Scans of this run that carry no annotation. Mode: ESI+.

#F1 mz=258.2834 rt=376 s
strong (>30%): 258.2795
medium (5-30%): 256.2618
weak (<5%): 240.2717 179.9610 256.3025 246.0272 220.9231 101.9177 172.0384 232.1225 243.1636 109.1047 224.0610 178.1640 157.9978 201.1613 234.1877 187.0602 219.9362 224.1951 241.0423 189.1648 244.1391 236.9471 128.0734 125.0975 171.1104 234.1248 155.1489 180.9375 104.8866 216.9300 140.0134

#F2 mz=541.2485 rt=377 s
strong (>30%): 539.2874 265.0009 500.2550 498.6064
medium (5-30%): 427.2822 500.7552 503.2327 532.2454 492.2185 153.0540 481.1738 463.2729 477.2897 362.1171 257.2314 258.2283 381.1691 460.7391 95.0845 489.7300 522.2518 298.9304 498.9842 521.5107 175.1486 191.9178 490.2578 491.2653 289.1733 470.2589 485.7491 265.9578 462.9161 466.3009 510.3089 363.7513

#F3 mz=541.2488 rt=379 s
strong (>30%): 264.9946 539.2800 539.3286 499.2961
medium (5-30%): 266.0048 463.2785 350.9896 529.7740 497.2750 538.3149 372.1230 457.2511 271.0452 464.2315 484.2061 509.9940 133.0974 464.2744 215.1253 455.2105 497.3352 513.7629 231.0140 461.7477 253.1174 371.2290 509.7559 512.2664 266.9739 414.9125 467.8062 469.2881 472.8258 359.2594 498.4876 280.1208

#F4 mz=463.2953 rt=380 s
strong (>30%): 463.2926
medium (5-30%): 365.1679 329.1223 447.2435 127.1473 207.0954 460.7648 380.2527 241.1323 322.1370 109.1035 378.0553 354.0651 360.1768 424.9045 384.0812 432.0522 444.1618
weak (<5%): 135.1326 441.0215 228.0761 312.9798 98.0552 228.9015 408.2264 419.1844 219.9188 196.9771 416.8510 244.1768 189.1706 231.0928 283.2039 445.2782 107.0852 365.2218

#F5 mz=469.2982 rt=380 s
strong (>30%): 197.0261 469.2921
medium (5-30%): 199.0416 152.0682 169.0355 259.2425 467.5430 109.1027 137.0597 255.2148 159.1158 467.3416 415.4926 117.0658 133.0859 223.0406 337.2452 121.1032 211.0610 351.2135 355.1483 167.0344 179.9673 215.2510 455.2608 165.0523 243.2167 257.2260 128.0601 285.9301 347.1301 466.2939 466.5381 199.1450 409.1639 452.2136

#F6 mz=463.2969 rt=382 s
strong (>30%): 463.2990
medium (5-30%): 175.0145 204.1788 447.2505 460.2784 243.1394 274.9687 192.0228 200.0985 217.1944 230.1138 173.0820 188.0652 255.1324 147.1173 151.0785 313.1456 377.2010 156.0703 434.9118 205.0842 288.8962 395.2269 163.1099 272.1049 424.3102 257.2317 131.0687 167.1018 226.9516 457.7796 73.0105 392.8841 461.2346

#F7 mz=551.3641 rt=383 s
strong (>30%): 487.2347 510.2914 155.0650 142.0658 452.7305 185.0274 549.3419 465.2412 319.8552 127.0352 154.0604 259.1152 465.9576 189.0908 319.1437 243.1238 405.2004 285.1031 171.0535 186.0858 425.2217 489.2181 512.2078 162.0212 186.0440 237.1285 509.2900 283.1137 493.3015 200.1013 470.2806 511.1415 481.1984 188.0774 473.2724 503.1145

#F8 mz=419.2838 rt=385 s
strong (>30%): 159.1262 123.1247 382.3055 149.0623 365.2075 268.9203 276.1882 121.0991 228.1920 269.1815 285.1774 293.1284 353.1603 277.2212 341.2416 333.1750 123.0452 151.0738 268.9529 342.1725 375.1595 173.1373 363.2627 399.2616 417.2928 400.8579 156.0681

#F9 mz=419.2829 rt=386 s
strong (>30%): 138.0870 165.0881 293.1241 252.1340 273.0809 417.3816 417.1476 315.1881 399.2935 158.9654 366.2498 203.1846 339.2001 226.0979 145.0989 187.1532 282.7422 333.1711 400.2986 151.0736 266.1756 417.2556

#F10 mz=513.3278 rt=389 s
strong (>30%): 511.3389
medium (5-30%): 452.7931 441.2818 441.7855 432.2766 453.2982 467.2788 480.7972 137.1274 461.8058 471.2933 432.7806 461.2357 395.2951 480.2940 481.2886 469.2754 465.2998 137.0610 458.3374 468.3193
weak (<5%): 471.2550 470.2974 442.2999 468.2699 313.0750 429.1738 499.7717 450.7863 486.4646 307.1868 203.1069 442.7959 360.9215 460.2610 471.7760

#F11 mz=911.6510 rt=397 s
strong (>30%): 467.3142 468.3139
medium (5-30%): 909.5251 257.2303 206.1714 907.5316 577.3245 623.3099 443.2062 817.5196 908.5149 181.0557 327.0136 288.9231 572.3190 797.2462 908.6724 217.1533 807.8234 227.9480 561.2836 636.8182 668.1836 215.1752 463.2848 469.3283 823.5513 226.9545 492.3204 893.7535 259.2369 321.1877 607.6974 833.5481 853.0248 868.4984

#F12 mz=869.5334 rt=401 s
strong (>30%): 867.5042 866.5236 575.2621 865.5262 319.0446 257.2283 557.2512 593.2653 832.4739 851.5095
medium (5-30%): 852.5097 594.2830 849.4865 850.4916 427.2810 276.2360 571.2696 558.2581 275.2423 576.2739 258.2314 539.2510 833.4902 670.2280 168.0676 226.9547 833.5313 163.1545 121.1011 445.2997 813.8936 173.0663 273.2191 590.2762 158.9704 203.1808

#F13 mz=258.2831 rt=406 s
strong (>30%): 258.2793
weak (<5%): 256.2614 240.1354 199.0386 173.9577 149.0209 111.1266 203.1081 171.1187 129.0894 189.1653 230.1139 122.1107 134.1029 180.0663 239.1572 216.9160 224.0497 97.1018 107.9728 177.0982 198.9207 207.1671 223.1301 224.1063 135.0474 98.1046 123.8832 177.8591 256.3111

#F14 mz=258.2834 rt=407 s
strong (>30%): 256.2616 240.2745 241.1358 217.1066 177.0506 256.2899 188.0639 140.9150 196.1989 201.0852 70.0264 241.9524 214.9151 177.1194 195.9536 134.9409 95.0825 168.8896 207.1702 236.8897 107.9667 179.9622 236.1123 256.1636 97.1018 133.1229 176.8785 180.1358 190.0890 47.9820

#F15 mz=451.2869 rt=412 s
strong (>30%): 451.2824
medium (5-30%): 349.1656 359.1960 449.2654 371.1703 199.1257 265.1604 390.2299 448.2826 391.2725 385.1707 381.2824 250.1062 169.0888 448.7631 205.0843 181.0907 267.1443 308.8988 431.7013 442.2728 274.1477 290.9059 426.1738 419.2584 145.1038 325.2169 392.2691 286.2975 404.8362 433.2824 449.3325 431.3226 449.1911

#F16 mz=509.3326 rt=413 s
strong (>30%): 507.3294 467.3012
medium (5-30%): 506.8087 417.7477 496.7821 455.7379 464.2622 500.7646 414.7145 350.1181 507.1179 179.0608 187.1478 455.2495 430.2302 363.1901 480.2690 450.5269 465.1375 468.3111 476.7664 499.7764 501.7628 469.3319 269.1746 299.1303 481.7574 501.2592 318.2093 428.8731 479.7370 226.9418 453.2346 463.0965 465.2948 477.2555

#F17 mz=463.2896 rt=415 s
strong (>30%): 461.3256 443.3169 425.3061
medium (5-30%): 313.2541 426.3073 444.3185 295.2370 461.2562 397.2773 387.2890 351.2651 185.0806 187.1497 422.1487 379.2730 407.2897 383.1852 111.0511 388.2952 393.2237 211.1567 427.3143 162.1404 431.2259 251.1649 397.1802 123.0451 191.1387 358.9999 190.1741 204.1818 243.9502 383.4735 255.1736 291.1809 296.2515

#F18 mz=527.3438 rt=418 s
strong (>30%): 481.2947 525.2870 476.2508 482.3029 483.2991 251.0960 482.7575
medium (5-30%): 288.1317 246.2179 178.0605 440.2650 483.8864 525.3862 414.2397 484.7580 355.1405 486.3324 147.1094 288.9228 484.3205 485.3278 427.6943 388.7600 397.9054 435.8994 449.3061 510.1872 135.1140 447.1445 463.2756 449.2682 473.2586 486.7582 488.3930 133.1019 215.1428

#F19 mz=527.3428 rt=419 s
strong (>30%): 481.2932
medium (5-30%): 525.2519 482.2921 525.2914 449.2729 483.3051 462.7321 480.2756 117.0744 95.0824 454.3025 510.3089 393.9771 438.8549 333.2331 161.1306 375.1855 482.2507 489.7446 131.0868 177.0555 271.3206 502.2795 165.0907 384.7523 503.2881 177.1085 327.2157 413.1713 479.2540 405.9335 512.2350 111.1202 198.1072 452.2178 463.9959

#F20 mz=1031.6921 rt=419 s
strong (>30%): 527.3371
medium (5-30%): 528.3399 528.3963 119.0879 482.3206 481.2856 897.1357 207.9584 950.7357 952.4732 945.3798 174.9380 199.0439 363.9335 908.4738 785.8398 209.0418 653.7337 389.1292 545.3244 894.8719 1009.2642 318.1486 534.2961 543.3092 725.7900 378.8994 1031.6851 482.2824

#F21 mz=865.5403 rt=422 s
strong (>30%): 863.5104 257.2278 226.9474 593.2719 276.2442 849.5220 483.3039 852.9386 151.0314 852.4997 527.3439 726.7888 734.6705 594.2695 311.0222 557.2654 539.2401 846.4782 851.5035 149.1570 443.3073 573.2682 607.3350 691.8340 834.5089 847.8544 487.3040 357.2824 732.8106 806.2073 457.3286 588.3008 592.2980 670.3004 274.2301 269.9917

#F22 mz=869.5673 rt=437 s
strong (>30%): 869.5544 867.5298
medium (5-30%): 866.5245 257.2258 865.5241 575.2960 851.5443 593.3101 159.1159 590.2876 317.0715 427.2906 815.5273 258.2328 158.9628 231.2123 557.2942 589.2708 203.1783 285.0754 409.2713 562.2792 852.5205 769.5011 574.2921 563.3010 319.0477 839.5419 164.1562 318.1134 637.3961 805.7094 867.6149
weak (<5%): 424.5029 833.5142 853.5419

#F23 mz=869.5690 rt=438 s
strong (>30%): 869.5589 257.2220 867.5297
medium (5-30%): 851.5419 866.5267 865.5316 593.3118 271.2425 852.5422 577.3015 175.1481 557.3035 853.5468 833.5370 543.2526 563.3052 296.2975 288.9202 576.2964 259.2383 594.3209 331.0937 442.4195 578.3135 121.1035 443.2823 575.2614
weak (<5%): 283.0940 510.2785 303.0965 347.1011 668.3971 848.8460 149.1325 430.9161 589.2798

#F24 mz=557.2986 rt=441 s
strong (>30%): 557.2935 554.3528 553.3497
medium (5-30%): 453.2900 513.3090 497.2878 288.9240 555.3251 555.2584 536.2867 133.9878 201.0713 484.2251 129.0533 473.3814 355.6557 450.2911 517.0400 537.2920 509.2318 523.2498 371.8401 453.2353 469.7510 538.5983 454.3080 502.7582 508.2712 511.3674 449.3065 462.8831 107.0711 173.0849 359.1888 539.4301 551.2958

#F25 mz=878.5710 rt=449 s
strong (>30%): 875.5297 874.5257 876.5454 599.2935
medium (5-30%): 847.4929 217.1902 226.9458 837.5105 512.7797 874.0015 293.1089 598.2847 529.2333 159.1232 189.0855 562.3112 601.2814 515.2388 207.0035 385.1893 449.2681 361.0609 489.3169 875.0609 672.2581 274.2260 415.2894 490.5107 641.7335 732.2700 450.2627 541.2555 819.5454 191.0611 319.1182 806.7985

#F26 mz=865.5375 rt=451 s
strong (>30%): 589.2767 257.2262 590.2838
medium (5-30%): 847.5278 258.2328 295.0204 331.0459 319.0829 857.0107 851.5659 618.3110 773.2537 119.0857 194.9877 405.2722 524.8430 572.2996 201.2119 315.0465 409.2645 591.2945 852.5346 860.8838 295.9715 530.7458 181.0824 571.2618 155.0772 329.1078 557.2484 862.5197 161.1280 355.1857 427.2996 554.2563 233.0483

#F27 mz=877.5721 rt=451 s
strong (>30%): 875.5416 599.2968 874.5466 450.2623 442.2986 563.3268
medium (5-30%): 449.2670 257.2346 306.1028 598.8102 873.5587 158.9727 440.1442 471.3082 663.0638 270.1155 321.0328 517.2290 581.3000 859.5004 528.8997 294.9487 305.1044 428.2894 504.2619 658.3931 258.2347 437.1929 863.2914 202.1672 598.2861 807.8851 857.5060 601.2429 838.5541 856.5505

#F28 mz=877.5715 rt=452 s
strong (>30%): 877.5615 875.5383
medium (5-30%): 874.5405 599.3037 873.5242 598.2756 876.0499
weak (<5%): 597.2802 875.0435 449.2712 601.3080 226.9472 427.2667 837.6553 618.2912 461.1793 871.0100 623.3195 828.7050 257.2217 379.1086 727.9255 523.6901 285.2137 698.6339 813.5406 451.0039 619.2963 806.7937 161.1356 283.2441 873.5825 875.7213 158.9677 753.4146 866.0361

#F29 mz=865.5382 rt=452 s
strong (>30%): 589.2737 590.2815 258.2351 275.2338 421.2243 575.2983 427.2836 571.2637
medium (5-30%): 225.0963 109.1027 862.1807 273.2167 442.2846 466.1806 533.2431 313.0396 443.2760 90.9784 234.0460 593.3000 257.2324 637.8428 147.1219 861.5261 257.2697 578.3192 853.5941 180.9806 233.0483 501.2630 337.2634 707.1449 149.1276 425.2860 481.2940 295.0273

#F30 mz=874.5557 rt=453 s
strong (>30%): 257.2227 409.2605 449.2654 852.5754 427.2870 184.0701 600.3038 870.5186 305.0995 153.0526 513.2130 221.0536 793.3954 201.8108 275.2391 819.5607 428.3411 437.1971 545.3198 615.3304 842.4373 345.9148 451.2660 597.2850 750.8820 187.0795 269.2223 414.2278 846.7291 731.0110 766.7975 167.0708 246.0463 558.2462 559.2388 365.0924

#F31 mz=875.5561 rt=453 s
strong (>30%): 599.2952 449.2671 600.3033 873.5258
medium (5-30%): 427.2821 175.0372 450.2695 601.3112 247.1029 428.2823 602.3212 781.5338 429.2910 561.3311 657.1738 577.3344 276.2474 873.4365 226.9534 424.9049 533.2850 598.2747 821.6052 257.2572 466.3076 872.5381 203.1790 305.0906 452.2860 455.3259 181.1575 265.9646 370.1337 409.2823 430.9062 523.7590

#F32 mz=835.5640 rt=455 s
strong (>30%): 409.2735 427.2838 410.2780 153.0526 428.2878
medium (5-30%): 273.2261 561.3122 149.1311 219.0947 257.2275 305.1038 466.3043 339.1970 70.8969 125.0936 163.0746 199.1540 158.1111 181.0882 306.1157 577.2971 195.1022 411.2776 668.4321 203.0772 192.1914 202.1763 215.1823 248.1368 426.3263 109.1030 157.1017 174.1103 203.1758 231.0965 275.1606

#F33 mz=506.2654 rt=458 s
strong (>30%): 427.2873 428.2898
medium (5-30%): 465.2327 483.2384 153.0536 151.0374 190.9969 501.2523 273.2230 429.2864 488.2477 484.2502 215.0153 437.2653 147.1201 456.2194 337.1221 488.2852 240.9941 429.1092 494.7582 208.0022 261.1511 501.3285 194.0946 219.1057 123.0475 438.2480 175.1493 360.1593 489.2268 121.0949 133.0976 107.0630 352.1404 460.8049

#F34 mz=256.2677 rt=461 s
strong (>30%): 102.0928 215.1929 130.1258 165.9025 87.1173 170.0061 142.1200 250.7202 116.1053 158.9328

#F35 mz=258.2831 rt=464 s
strong (>30%): 256.2635
medium (5-30%): 178.9887 240.2660 169.0031 177.1270 213.0868 250.1371 199.1225 119.0856 150.0574 109.1006 189.9816 238.1498 181.1546 204.1814 222.0786 201.0763 211.9814 256.1949 161.1406 113.0566 104.0790 207.1726 127.1450 227.2032 237.9748

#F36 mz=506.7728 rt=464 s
strong (>30%): 464.2879 199.1253 504.3243 468.7580 201.0594 463.2744 480.7307 441.2638 464.2573 203.1787 437.1387 245.0794 468.2238 449.7957 140.9572 257.2313 446.2331 410.2877 475.7583 485.3455 425.3146 428.2915 435.9868 459.2237 486.7452 299.1299 369.9149 470.7768 484.2850 301.1780 376.1652 304.8052

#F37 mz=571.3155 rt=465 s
strong (>30%): 569.3150 188.0992 467.3134 530.7786
medium (5-30%): 492.7315 511.2975 283.1741 292.9085 497.2853 182.0668 129.9886 504.8835 403.1479 306.8174 355.1749 235.0602 365.1461 412.8523 156.0728 248.1364 389.9507 480.8402 550.1880 433.2780 532.7337 245.1857 493.2794 568.4122 301.1854 368.9553 545.7434 546.4829 553.7979 569.4424 493.9427 541.3123

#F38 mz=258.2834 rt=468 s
strong (>30%): 144.1070 196.0123 197.0784 149.1637 152.1837 239.9320 181.0864 81.1086 217.2064 232.9871 99.0825 153.1700 185.0263 256.1435 233.9910

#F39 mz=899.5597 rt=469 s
strong (>30%): 473.3925
medium (5-30%): 474.3987 199.0945 197.0760 198.0750 259.3091 455.3788 427.3941 475.3978 606.4532 319.2189 275.3033 227.0090 203.8447 456.3820 153.0928
weak (<5%): 257.2928 349.1650 165.1999 457.3683 411.3624 165.1001 215.2453 189.2113 477.4052 881.7536 894.7641 363.1775 441.2485 851.7552 214.2274 607.4568 201.2225 260.3108 321.2314 693.5417

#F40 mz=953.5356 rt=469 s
strong (>30%): 677.4443 949.7937 935.8014 681.4647 951.8080 799.8990 163.2002 529.3708 594.4044 376.2086 579.4412 549.3822 567.3727 753.6041 227.0101
medium (5-30%): 673.6566 922.7858 482.0345 680.3792 487.3765 495.4336 637.4650 289.0011 497.3583 436.3201 526.4393 615.4402 528.3638 641.4818 758.1463 908.8000 921.7751

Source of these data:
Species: Cyanobacteria
Instrument: maXis
Preparation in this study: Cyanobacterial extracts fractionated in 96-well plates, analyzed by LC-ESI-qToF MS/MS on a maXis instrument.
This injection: method: LC-ESI-qToF MS/MS, maXis
Study: Cyanobacteria
